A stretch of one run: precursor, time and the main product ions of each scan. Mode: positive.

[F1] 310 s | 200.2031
(200.2048,1.00) | (193.0487,0.09) | (176.9789,0.12) | (176.0154,0.05) | (173.0158,0.05) | (152.9911,0.07) | (142.8817,0.11) | (134.9725,0.06) | (84.0841,0.09)

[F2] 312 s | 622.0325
(622.0328,1.00) | (540.0111,0.11) | (478.9784,0.04) | (477.9891,0.04) | (475.9908,0.05) | (371.9595,0.03) | (345.1254,0.04) | (331.9615,0.03) | (284.2943,0.03) | (228.9711,0.03)

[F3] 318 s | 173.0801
(173.0805,1.00) | (167.9619,0.09) | (159.0532,0.13) | (150.0140,0.20) | (119.0855,0.08) | (119.0050,0.10) | (102.9475,0.05)

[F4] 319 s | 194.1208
(194.1199,1.00) | (175.9975,0.05) | (170.9869,0.04) | (146.9978,0.05) | (135.0425,0.12) | (89.0619,0.09)

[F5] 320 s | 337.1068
(337.1033,1.00) | (335.1902,0.22) | (319.9599,0.15) | (307.1401,0.15) | (289.0144,0.14) | (239.0517,0.17) | (139.0367,0.13) | (129.9199,0.13) | (97.0292,0.16) | (91.0513,0.16)

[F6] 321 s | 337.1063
(337.1098,1.00) | (335.2090,0.14) | (301.1400,0.08) | (290.0881,0.10) | (279.1625,0.08) | (277.2127,0.07) | (240.9611,0.12) | (221.1131,0.09) | (195.1406,0.08) | (131.0025,0.10)

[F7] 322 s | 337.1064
(337.1081,1.00) | (335.2112,0.19) | (315.8371,0.11) | (314.2244,0.14) | (314.0309,0.14) | (294.8711,0.11) | (294.6809,0.11) | (259.0578,0.12) | (235.0028,0.13) | (99.1180,0.12)

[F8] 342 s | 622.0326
(622.0322,1.00) | (620.4457,0.25) | (619.4439,0.56) | (558.0198,0.04) | (540.0116,0.09) | (477.9992,0.05) | (475.9951,0.04) | (393.9738,0.06) | (351.9571,0.04) | (311.9446,0.04)

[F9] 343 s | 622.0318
(622.0284,1.00) | (620.4495,0.30) | (619.4424,0.57) | (558.0031,0.06) | (540.0031,0.10) | (413.9841,0.05) | (393.9702,0.08) | (367.1885,0.05) | (351.9647,0.05) | (184.0717,0.06)

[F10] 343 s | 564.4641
(564.4622,1.00) | (546.4471,0.05) | (542.1478,0.03) | (349.0679,0.03) | (322.2079,0.05) | (321.2090,0.11) | (270.2831,0.26) | (253.2803,0.03) | (161.1063,0.04) | (128.0461,0.03)

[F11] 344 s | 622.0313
(622.0306,1.00) | (620.4408,0.16) | (619.4417,0.59) | (619.3409,0.06) | (540.0211,0.09) | (475.9904,0.05) | (393.9674,0.06) | (290.9258,0.06) | (267.9419,0.05) | (245.9344,0.06)

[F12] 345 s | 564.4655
(564.4643,1.00) | (561.3522,0.04) | (532.0549,0.04) | (510.0134,0.03) | (508.4129,0.04) | (507.8115,0.03) | (478.3331,0.04) | (460.0283,0.04) | (321.2090,0.09) | (270.2834,0.21)

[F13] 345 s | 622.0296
(622.0280,1.00) | (620.4424,0.21) | (619.4403,0.26) | (540.0031,0.09) | (478.0070,0.11) | (475.9968,0.08) | (352.9443,0.09) | (331.9508,0.08) | (248.9818,0.07) | (248.9220,0.06)

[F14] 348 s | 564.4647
(564.4613,1.00) | (479.2521,0.06) | (398.7725,0.05) | (382.2625,0.07) | (321.2094,0.10) | (288.2955,0.05) | (270.2789,0.20) | (203.1063,0.05) | (184.0753,0.07) | (181.1102,0.06)

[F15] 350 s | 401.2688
(401.2711,0.93) | (399.3105,1.00) | (399.2126,0.09) | (358.2323,0.10) | (357.2380,0.22) | (339.2234,0.36) | (331.2229,0.19) | (184.0792,0.08) | (159.0869,0.10) | (86.0954,0.11)

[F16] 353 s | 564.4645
(564.4638,1.00) | (554.3367,0.02) | (547.2454,0.03) | (321.2117,0.07) | (271.2852,0.08) | (270.2814,0.27) | (265.1543,0.03) | (203.1088,0.02) | (137.0992,0.02) | (119.0901,0.03)

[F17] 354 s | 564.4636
(564.4644,1.00) | (547.2758,0.05) | (478.3321,0.03) | (321.2043,0.06) | (271.2872,0.03) | (270.2832,0.38) | (265.1434,0.06) | (221.1161,0.03) | (133.1064,0.03) | (119.0864,0.04)

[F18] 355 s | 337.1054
(337.1080,1.00) | (324.9642,0.08) | (319.1476,0.08) | (300.8853,0.07) | (280.1693,0.07) | (274.1201,0.08) | (206.0426,0.10) | (202.0797,0.07) | (97.0999,0.10) | (85.1030,0.07)

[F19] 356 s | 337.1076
(337.1081,1.00) | (335.2632,0.41) | (315.3939,0.15) | (300.0978,0.17) | (299.1231,0.17) | (285.0629,0.11) | (253.9432,0.14) | (239.1408,0.16) | (188.9736,0.11) | (180.0992,0.21)

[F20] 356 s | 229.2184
(229.2169,1.00) | (209.0884,0.10) | (195.1350,0.09) | (192.9936,0.10) | (183.0172,0.13) | (182.9796,0.09) | (169.0870,0.10) | (133.9389,0.13) | (117.0656,0.12) | (107.0895,0.17)

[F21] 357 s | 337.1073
(337.1060,1.00) | (335.2509,0.34) | (303.1332,0.10) | (204.9338,0.10) | (199.1227,0.10) | (199.0290,0.10) | (174.0517,0.10) | (156.0820,0.11) | (143.0340,0.12) | (97.0238,0.11)

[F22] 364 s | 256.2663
(256.2686,1.00) | (251.9765,0.10) | (228.1529,0.15) | (222.0779,0.08) | (201.0956,0.10) | (167.0286,0.10) | (165.9825,0.14) | (160.0320,0.08) | (131.0041,0.08) | (102.0953,0.11)

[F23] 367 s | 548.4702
(548.4678,1.00) | (537.0093,0.11) | (526.5197,0.06) | (492.4350,0.05) | (478.3341,0.05) | (400.2673,0.05) | (316.1862,0.08) | (270.2842,0.22) | (219.1771,0.34) | (203.1421,0.05)

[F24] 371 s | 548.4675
(548.4720,1.00) | (288.2959,0.07) | (271.2814,0.10) | (270.2827,0.41) | (220.1820,0.13) | (219.1759,0.44) | (204.1484,0.04) | (203.1463,0.08) | (184.0785,0.07) | (104.1068,0.03)

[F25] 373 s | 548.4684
(548.4692,1.00) | (507.2642,0.01) | (479.7464,0.01) | (441.4806,0.02) | (271.2874,0.03) | (270.2821,0.24) | (220.1784,0.03) | (219.1763,0.23) | (203.1467,0.02) | (184.0759,0.05)

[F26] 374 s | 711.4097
(711.4053,1.00) | (655.3489,0.08) | (653.6060,0.05) | (599.5325,0.06) | (292.1110,0.05) | (274.0906,0.12) | (184.0831,0.08) | (171.0733,0.05) | (136.0699,0.05) | (109.9432,0.06)

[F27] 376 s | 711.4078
(711.4059,1.00) | (638.1675,0.09) | (632.0751,0.08) | (553.7705,0.08) | (333.1666,0.11) | (298.2451,0.08) | (274.0979,0.20) | (213.0072,0.09) | (192.1187,0.08) | (119.0948,0.09)

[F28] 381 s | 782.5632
(782.5727,0.77) | (779.5580,0.04) | (778.5645,0.04) | (724.4891,0.04) | (723.4916,0.06) | (599.4919,0.06) | (577.5250,0.09) | (185.0810,0.05) | (184.0753,1.00) | (146.9840,0.12)

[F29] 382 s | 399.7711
(369.6984,0.09) | (357.2303,0.21) | (348.1393,0.10) | (339.2255,1.00) | (332.9536,0.18) | (331.2188,0.18) | (295.1966,0.17) | (216.9875,0.15) | (124.9991,0.10) | (79.0523,0.10)

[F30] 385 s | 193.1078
(179.0412,0.83) | (136.0390,0.79) | (135.0458,1.00) | (131.0871,0.76)

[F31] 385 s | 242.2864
(242.2825,1.00) | (225.1275,0.08) | (207.1202,0.12) | (201.1695,0.10) | (174.0376,0.07) | (169.9770,0.05) | (125.0963,0.06) | (93.0644,0.08)

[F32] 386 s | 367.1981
(367.1971,1.00) | (365.1393,0.08) | (329.2580,0.09) | (311.3008,0.04) | (242.9650,0.03) | (219.0612,0.04) | (184.0742,0.05) | (183.1204,0.06) | (141.0220,0.04) | (81.0663,0.03)

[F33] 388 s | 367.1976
(367.1963,1.00) | (365.2811,0.08) | (365.1336,0.11) | (365.0973,0.07) | (311.2950,0.18) | (309.2766,0.06) | (301.3049,0.06) | (261.1129,0.06) | (184.0745,0.12) | (81.0470,0.07)

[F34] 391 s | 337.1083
(337.1066,1.00) | (335.1935,0.18) | (308.8819,0.08) | (308.0758,0.10) | (291.0205,0.09) | (248.0935,0.11) | (228.8628,0.09) | (219.1332,0.08) | (109.1014,0.17) | (95.0883,0.12)

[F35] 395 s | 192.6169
(190.1116,0.79) | (181.1096,1.00) | (174.7838,0.18) | (171.0851,0.22) | (157.0717,0.42) | (150.0659,0.52) | (143.0595,0.32) | (142.0744,0.17) | (138.0620,0.18) | (93.0698,0.21)

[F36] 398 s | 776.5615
(776.5552,0.84) | (636.5424,0.10) | (635.5364,0.17) | (508.2915,0.12) | (392.2896,0.22) | (386.2841,0.41) | (385.2751,0.76) | (184.0764,1.00) | (133.1042,0.16) | (121.1006,0.11)

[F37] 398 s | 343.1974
(343.1946,1.00) | (341.3138,0.09) | (341.2769,0.07) | (316.1313,0.05) | (296.1196,0.06) | (257.1093,0.05) | (175.1549,0.05) | (141.0278,0.07) | (140.0139,0.05) | (83.0801,0.05)

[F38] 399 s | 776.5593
(776.5558,0.88) | (636.5482,0.22) | (635.5446,0.27) | (392.2971,0.31) | (386.2758,0.35) | (385.2745,0.79) | (307.3036,0.19) | (274.0952,0.11) | (262.2541,0.10) | (184.0754,1.00)

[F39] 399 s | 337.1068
(337.1039,1.00) | (335.2250,0.08) | (335.1632,0.07) | (320.2737,0.08) | (295.2023,0.06) | (281.9573,0.07) | (257.0760,0.06) | (240.1403,0.08) | (191.0063,0.09) | (189.0070,0.08)

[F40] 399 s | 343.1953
(305.2462,1.00) | (301.0258,0.58) | (282.0934,0.56) | (253.0617,0.65) | (249.0812,0.60) | (167.0392,0.46) | (163.1465,0.73) | (122.0628,0.65) | (111.0914,0.77) | (81.0713,0.54)

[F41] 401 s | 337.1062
(337.1056,1.00) | (326.2409,0.09) | (309.8938,0.08) | (289.1818,0.08) | (193.0467,0.07) | (185.0482,0.09) | (155.0125,0.11) | (140.9858,0.07) | (131.0000,0.07) | (123.0561,0.18)

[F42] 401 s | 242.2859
(242.2837,1.00) | (223.0455,0.06) | (192.9160,0.04) | (186.9968,0.10) | (177.1560,0.07) | (145.0964,0.05) | (112.0295,0.10)

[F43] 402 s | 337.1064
(337.1060,1.00) | (317.1169,0.08) | (249.0760,0.10) | (245.0460,0.07) | (221.0430,0.10) | (189.0031,0.07) | (162.9536,0.08) | (133.0679,0.13) | (123.1196,0.08) | (109.1011,0.11)

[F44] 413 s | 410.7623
(410.7643,0.50) | (361.2436,0.19) | (361.2036,0.17) | (343.2004,1.00) | (333.9725,0.14) | (309.0606,0.11) | (210.0949,0.12) | (185.0742,0.14) | (164.0247,0.16) | (86.0993,0.29)

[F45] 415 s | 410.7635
(410.7654,0.81) | (362.2018,0.26) | (361.2086,0.73) | (345.2087,0.23) | (344.2041,0.39) | (343.1987,1.00) | (339.2189,0.23) | (216.9883,0.21) | (184.0760,0.32) | (163.0127,0.26)

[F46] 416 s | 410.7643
(410.7678,0.55) | (361.2075,0.79) | (343.2002,1.00) | (343.1275,0.17) | (339.1650,0.18) | (323.2390,0.17) | (313.2089,0.25) | (216.9775,0.16) | (189.0479,0.16) | (86.0978,0.16)

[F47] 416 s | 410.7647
(410.7589,0.73) | (408.2620,0.13) | (368.1969,0.11) | (362.2104,0.30) | (361.2054,0.43) | (343.1965,1.00) | (331.2152,0.11) | (297.6721,0.11) | (266.8372,0.11) | (125.0023,0.17)

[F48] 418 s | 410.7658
(410.7643,1.00) | (408.7706,0.14) | (361.2066,0.34) | (361.1774,0.14) | (348.6998,0.21) | (344.2001,0.30) | (343.1931,0.65) | (342.1765,0.16) | (331.2205,0.16) | (319.6537,0.14)

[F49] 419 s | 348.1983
(348.1991,1.00) | (337.1630,0.03) | (336.1552,0.10) | (335.1577,0.27) | (317.1458,0.06) | (315.1212,0.04) | (220.1818,0.07) | (219.1773,0.53) | (203.1413,0.12) | (119.0899,0.04)

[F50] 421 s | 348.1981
(348.1938,0.88) | (335.1578,1.00) | (297.1003,0.15) | (281.1491,0.18) | (261.0759,0.14) | (221.1914,0.13) | (220.1774,0.15) | (219.1765,0.96) | (203.1437,0.25) | (136.0638,0.24)

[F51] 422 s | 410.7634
(410.7673,0.76) | (362.2080,0.19) | (361.2031,0.45) | (344.2035,0.22) | (343.1967,1.00) | (339.2221,0.19) | (332.7237,0.22) | (313.2039,0.26) | (184.0745,0.21) | (163.0171,0.27)

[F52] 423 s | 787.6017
(787.6028,0.04) | (785.5803,0.02) | (784.5770,0.13) | (783.5693,0.16) | (605.5511,0.04) | (603.5301,0.03) | (186.0793,0.02) | (185.0787,0.14) | (184.0753,1.00) | (125.0010,0.04)

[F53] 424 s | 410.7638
(410.7614,0.61) | (399.7684,0.08) | (361.2085,0.41) | (343.1981,1.00) | (340.2172,0.08) | (331.2178,0.18) | (189.0096,0.09) | (163.0165,0.18) | (86.0943,0.11) | (84.0808,0.08)

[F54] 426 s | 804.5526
(804.5504,0.74) | (801.5543,0.10) | (801.1411,0.06) | (745.4755,0.17) | (622.4902,0.11) | (621.4911,0.24) | (264.2737,0.06) | (184.0752,1.00) | (146.9817,0.15) | (125.0033,0.09)

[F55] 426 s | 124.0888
(124.0881,1.00) | (106.0296,0.22)

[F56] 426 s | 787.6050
(787.6050,0.04) | (784.5756,0.16) | (783.5793,0.16) | (605.5512,0.03) | (352.2910,0.02) | (186.0806,0.04) | (185.0789,0.18) | (184.0752,1.00) | (125.0009,0.03) | (86.0967,0.03)

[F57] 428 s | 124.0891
(124.0876,1.00) | (80.0494,0.37) | (78.0268,0.28)

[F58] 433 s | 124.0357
(124.0357,0.53) | (116.0462,0.61) | (115.9654,0.69) | (88.0248,1.00)

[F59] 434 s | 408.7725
(367.1930,0.35) | (362.2108,0.33) | (361.2037,0.60) | (357.2262,0.22) | (343.1963,1.00) | (335.1742,0.21) | (331.2173,0.75) | (326.9980,0.23) | (313.2093,0.38) | (264.2940,0.35)

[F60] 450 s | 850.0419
(807.9985,1.00) | (782.5637,0.14) | (675.9797,0.24) | (544.7355,0.13) | (518.3409,0.12) | (471.9590,0.13) | (451.9554,0.17) | (305.9829,0.13) | (280.0800,0.14) | (184.0771,0.13)

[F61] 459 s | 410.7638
(410.7654,0.77) | (362.2018,0.29) | (361.2029,0.56) | (357.2333,0.52) | (357.2006,0.32) | (343.2003,1.00) | (343.1530,0.30) | (339.2246,0.32) | (331.2091,0.42) | (125.0042,0.35)

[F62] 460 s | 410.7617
(410.7614,1.00) | (408.2672,0.26) | (362.2077,0.24) | (361.2054,0.29) | (357.2279,0.19) | (344.2017,0.35) | (343.1951,0.99) | (339.2366,0.26) | (163.0137,0.21) | (128.0695,0.18)

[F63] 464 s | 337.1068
(337.1055,1.00) | (320.2969,0.08) | (318.3044,0.05) | (163.9606,0.08) | (150.1420,0.11) | (123.1184,0.08) | (119.9838,0.08) | (117.9607,0.12) | (111.1167,0.08)

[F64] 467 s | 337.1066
(337.1041,1.00) | (330.2083,0.15) | (308.8574,0.10) | (306.9084,0.12) | (303.3105,0.05) | (297.2561,0.08) | (291.0299,0.12) | (212.0402,0.10) | (189.0121,0.08) | (184.0835,0.12)

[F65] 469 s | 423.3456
(423.3425,1.00) | (409.2934,0.11) | (399.7824,0.13) | (395.2250,0.10) | (361.1952,0.10) | (350.1263,0.11) | (343.1912,0.22) | (340.2182,0.11) | (183.0316,0.10) | (105.0454,0.09)

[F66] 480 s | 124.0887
(124.0888,1.00) | (115.9688,0.11) | (102.9723,0.20) | (101.9487,0.14) | (80.0513,0.40) | (78.0319,0.15)

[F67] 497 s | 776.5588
(776.5577,0.75) | (635.5415,0.18) | (633.5780,0.11) | (392.2953,0.43) | (386.2706,0.19) | (385.2762,0.92) | (307.3015,0.14) | (186.0751,0.10) | (184.0756,1.00) | (143.0932,0.09)

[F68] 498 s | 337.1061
(337.1049,1.00) | (335.2279,0.09) | (335.1502,0.08) | (319.2259,0.08) | (313.8718,0.07) | (284.8898,0.07) | (279.7964,0.11) | (258.8793,0.12) | (139.1146,0.07) | (85.1021,0.08)

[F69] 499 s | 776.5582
(776.5551,0.69) | (635.5464,0.23) | (508.2846,0.09) | (392.2926,0.27) | (389.3055,0.14) | (386.2823,0.21) | (385.2745,0.68) | (307.3036,0.11) | (294.3137,0.11) | (184.0749,1.00)

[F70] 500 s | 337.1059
(337.1053,1.00) | (330.8944,0.10) | (312.9177,0.12) | (306.8721,0.09) | (279.2234,0.08) | (277.0282,0.09) | (167.0482,0.09) | (130.9946,0.12) | (111.1169,0.11) | (95.0882,0.10)

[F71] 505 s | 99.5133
(99.5122,0.78) | (98.0014,0.25) | (97.0120,1.00) | (89.9538,0.16)

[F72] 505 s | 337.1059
(337.1045,1.00) | (335.1884,0.12) | (315.8460,0.06) | (294.9563,0.06) | (277.2896,0.09) | (257.9033,0.07) | (224.8979,0.07) | (203.0110,0.09) | (141.0563,0.08) | (138.0440,0.07)

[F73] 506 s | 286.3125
(286.3144,1.00) | (265.9718,0.12) | (263.8860,0.13) | (261.8938,0.34) | (246.8996,0.11) | (234.8954,0.15) | (228.8918,0.08) | (171.0163,0.11) | (161.1380,0.08) | (141.9048,0.09)

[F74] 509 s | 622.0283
(622.0306,1.00) | (619.3761,0.10) | (540.0102,0.13) | (351.9611,0.03) | (331.9547,0.03) | (329.9598,0.03) | (290.9271,0.07) | (287.9370,0.03) | (274.9417,0.03) | (254.9357,0.04)

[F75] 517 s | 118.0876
(118.0871,1.00) | (92.9525,0.03)

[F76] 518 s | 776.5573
(776.5580,1.00) | (548.5453,0.25) | (392.2954,0.40) | (389.3047,0.37) | (385.2770,0.75) | (366.1437,0.33) | (274.0965,0.47) | (264.2731,0.47) | (204.0871,0.45) | (184.0746,0.98)

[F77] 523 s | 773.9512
(548.5416,0.65) | (389.3045,0.56) | (385.2767,0.69) | (366.1443,1.00) | (264.2719,0.76) | (204.0876,0.67) | (186.0772,0.60) | (184.0732,0.84) | (144.0678,0.40) | (138.0564,0.41)

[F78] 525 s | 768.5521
(768.5535,0.62) | (766.5162,0.11) | (765.5972,0.12) | (628.5396,0.59) | (627.5357,1.00) | (341.3064,0.31) | (264.2733,0.23) | (204.0904,0.11) | (185.0788,0.18) | (184.0742,0.50)

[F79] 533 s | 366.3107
(357.8080,0.22) | (357.3073,0.25) | (265.2678,0.25) | (264.2720,0.50) | (224.1724,0.07) | (184.0749,1.00) | (122.1062,0.06) | (110.1048,0.06) | (97.1056,0.10) | (86.0943,0.10)

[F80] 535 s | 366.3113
(357.8091,0.10) | (357.2977,0.12) | (345.7320,0.04) | (265.2726,0.10) | (264.2730,0.68) | (264.2415,0.09) | (185.0801,0.04) | (184.0753,1.00) | (184.0290,0.04) | (125.0086,0.05)

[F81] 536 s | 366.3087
(358.3175,0.06) | (357.8020,0.09) | (357.3045,0.49) | (349.2582,0.07) | (284.2938,0.09) | (264.2703,0.98) | (185.0782,0.09) | (184.0762,1.00) | (126.0048,0.05) | (86.0995,0.08)

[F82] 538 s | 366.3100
(358.3038,0.05) | (357.8084,0.13) | (357.3056,0.27) | (265.2720,0.09) | (264.2708,0.47) | (186.0778,0.07) | (185.0774,0.06) | (184.0761,1.00) | (125.0040,0.13) | (85.1011,0.04)

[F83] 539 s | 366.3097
(357.8051,0.09) | (357.3059,0.24) | (316.2729,0.03) | (265.2731,0.17) | (264.2707,0.57) | (185.0797,0.07) | (184.0746,1.00) | (125.0013,0.06) | (121.1017,0.03) | (86.0946,0.04)

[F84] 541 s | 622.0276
(622.0280,1.00) | (619.3751,0.07) | (540.0108,0.13) | (477.9922,0.07) | (413.9759,0.08) | (393.9732,0.06) | (329.9593,0.06) | (274.9304,0.05) | (265.9465,0.06) | (245.0371,0.05)

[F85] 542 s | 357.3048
(357.2998,0.23) | (355.3131,0.13) | (355.2818,0.32) | (344.0439,0.11) | (265.2908,0.12) | (264.2700,0.62) | (191.1835,0.09) | (185.0784,0.14) | (184.0753,1.00) | (86.0972,0.11)

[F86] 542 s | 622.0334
(622.0294,1.00) | (619.3726,0.08) | (540.0010,0.13) | (477.9819,0.05) | (393.9713,0.13) | (274.9375,0.05) | (247.9286,0.05) | (245.9371,0.04) | (226.9775,0.06) | (135.0087,0.05)

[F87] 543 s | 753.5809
(695.5192,0.07) | (694.5158,0.11) | (612.5277,0.03) | (571.5292,0.06) | (570.5279,0.09) | (389.3071,0.06) | (185.0805,0.04) | (184.0757,1.00) | (146.9837,0.03) | (125.0023,0.04)

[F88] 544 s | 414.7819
(414.7845,0.17) | (403.7773,0.25) | (403.2787,1.00) | (401.7847,0.18) | (395.2718,0.16) | (394.7727,0.16) | (385.7756,0.16) | (258.0071,0.23) | (184.0752,0.59) | (110.1098,0.19)

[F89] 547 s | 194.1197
(194.1221,1.00) | (190.9891,0.09) | (173.0731,0.12) | (154.9759,0.06) | (136.0500,0.15) | (135.0445,0.27) | (135.0264,0.08)

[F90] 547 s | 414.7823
(413.2688,0.59) | (404.7717,0.21) | (404.2709,0.23) | (403.7798,0.23) | (403.2719,0.43) | (395.2693,0.16) | (394.7712,0.19) | (394.2695,0.34) | (294.1677,0.26) | (184.0727,1.00)

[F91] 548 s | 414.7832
(413.2699,0.35) | (404.7752,0.17) | (404.2686,0.21) | (403.7766,0.29) | (403.2759,0.46) | (401.7834,0.19) | (393.2691,0.15) | (264.2704,0.12) | (184.0754,1.00) | (86.0971,0.17)

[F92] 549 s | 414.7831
(413.2703,0.65) | (403.7746,0.39) | (403.2741,0.51) | (394.3599,0.12) | (394.2739,0.29) | (392.7745,0.11) | (311.1710,0.12) | (294.1564,0.14) | (184.0773,1.00) | (109.1003,0.24)

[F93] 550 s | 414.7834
(413.2690,0.62) | (404.7730,0.50) | (404.2690,0.54) | (403.2780,1.00) | (394.2748,0.35) | (385.2648,0.59) | (223.0591,0.21) | (184.0756,0.79) | (184.0277,0.27) | (125.0005,0.29)

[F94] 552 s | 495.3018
(495.3011,1.00) | (452.0951,0.03) | (363.1976,0.03) | (333.9764,0.03) | (329.0269,0.03) | (323.0033,0.03) | (209.1497,0.02) | (174.1298,0.02) | (105.0825,0.02) | (85.1045,0.03)

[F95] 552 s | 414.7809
(413.2623,0.37) | (404.2749,0.86) | (403.2718,0.84) | (401.7723,0.27) | (394.2660,0.42) | (385.7601,0.33) | (385.2619,0.67) | (294.1523,0.31) | (258.0110,0.26) | (184.0745,1.00)

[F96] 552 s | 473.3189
(473.3160,0.69) | (471.3436,0.25) | (418.2604,0.22) | (417.2543,0.32) | (362.1989,0.12) | (361.1943,1.00) | (305.1335,0.88) | (250.0713,0.30) | (249.0695,0.62) | (173.0418,0.09)

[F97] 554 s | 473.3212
(473.3170,0.79) | (471.3310,0.33) | (447.2657,0.09) | (417.2592,0.25) | (394.7744,0.08) | (362.1981,0.28) | (361.1947,1.00) | (306.1262,0.07) | (305.1313,0.41) | (249.0699,0.44)

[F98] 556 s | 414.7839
(414.7862,0.13) | (404.2729,0.42) | (403.7784,0.32) | (403.2730,1.00) | (394.7701,0.13) | (394.2688,0.19) | (385.2619,0.46) | (237.0967,0.17) | (184.0758,0.30) | (181.0531,0.12)

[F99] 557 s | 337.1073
(337.1057,1.00) | (317.1367,0.04) | (295.9185,0.08) | (228.2316,0.07) | (212.1946,0.07) | (199.1911,0.06) | (169.1060,0.14) | (120.8691,0.04) | (107.0874,0.11)

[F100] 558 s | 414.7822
(405.2691,0.24) | (404.7676,0.22) | (404.2742,0.48) | (403.7783,0.24) | (403.2740,0.84) | (395.2741,0.20) | (394.2711,0.36) | (385.2567,0.18) | (352.8254,0.16) | (184.0750,1.00)

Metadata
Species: Mus musculus
MS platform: maXis
Preparation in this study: Tissue and biofluid extracts analysed by LC-MS/MS on a Bruker maXis qTOF; dilution series and pooled mixes included as quality controls.
Study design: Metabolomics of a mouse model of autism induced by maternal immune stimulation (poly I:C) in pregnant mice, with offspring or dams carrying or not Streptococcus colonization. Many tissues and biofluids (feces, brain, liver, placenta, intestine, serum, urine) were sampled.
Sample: treatment: poly I:C, Streptococcus; material: brain
Study: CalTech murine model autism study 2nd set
